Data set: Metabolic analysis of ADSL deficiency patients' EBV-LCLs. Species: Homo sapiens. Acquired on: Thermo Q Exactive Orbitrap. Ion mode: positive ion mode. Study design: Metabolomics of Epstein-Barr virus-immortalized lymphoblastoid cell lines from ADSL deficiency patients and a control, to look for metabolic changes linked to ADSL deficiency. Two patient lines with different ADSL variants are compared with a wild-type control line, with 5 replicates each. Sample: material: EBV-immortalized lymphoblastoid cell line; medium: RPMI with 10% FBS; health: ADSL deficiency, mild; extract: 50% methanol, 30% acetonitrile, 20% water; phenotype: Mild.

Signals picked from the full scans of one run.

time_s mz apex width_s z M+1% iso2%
214 320.243 1.2e5 65 - - -
214 155.093 1.2e5 11 - - -
214 182.081 9.5e4 30 - - -
214 461.348 9.4e4 11 - - -
214 218.110 9.4e4 35 - - -
214 210.134 8.4e4 18 - - -
214 262.144 8.1e4 21 - - -
214 159.065 7.7e4 21 - - -
214 223.096 7.1e4 9 - - -
215 229.155 4.0e5 16 1 16 -
215 120.102 1.8e5 19 - - -
215 434.312 1.4e5 23 - - -
215 139.050 1.1e5 8 - - -
215 147.113 1.0e5 19 - - -
215 138.091 9.0e4 36 - - -
217 228.269 8.4e5 44 - - -
217 175.108 1.2e5 14 - - -
217 151.087 9.6e4 79 - - -
218 188.035 1.2e5 11 - - -
219 250.043 1.6e5 13 - - -
219 200.201 9.7e4 81 - - -
220 207.113 3.2e5 19 - - -
220 203.103 2.2e5 29 - - -
220 189.073 2.2e5 16 - - -
220 430.071 9.1e4 39 - - -
220 247.129 8.1e4 31 - - -
220 190.127 7.8e4 32 - - -
222 178.086 2.7e5 28 - - -
222 190.086 1.4e5 18 - - -
222 139.050 1.3e5 11 - - -
222 159.076 8.6e4 37 - - -
222 172.110 7.6e4 46 - - -
223 103.054 4.0e5 18 - - -
223 221.138 9.5e4 76 - - -
223 221.092 8.9e4 28 - - -
223 124.076 7.7e4 15 - - -
223 238.165 7.3e4 14 - - -
224 210.050 1.7e5 16 - - -
224 326.146 1.4e5 15 - - -
224 310.176 1.2e5 49 - - -
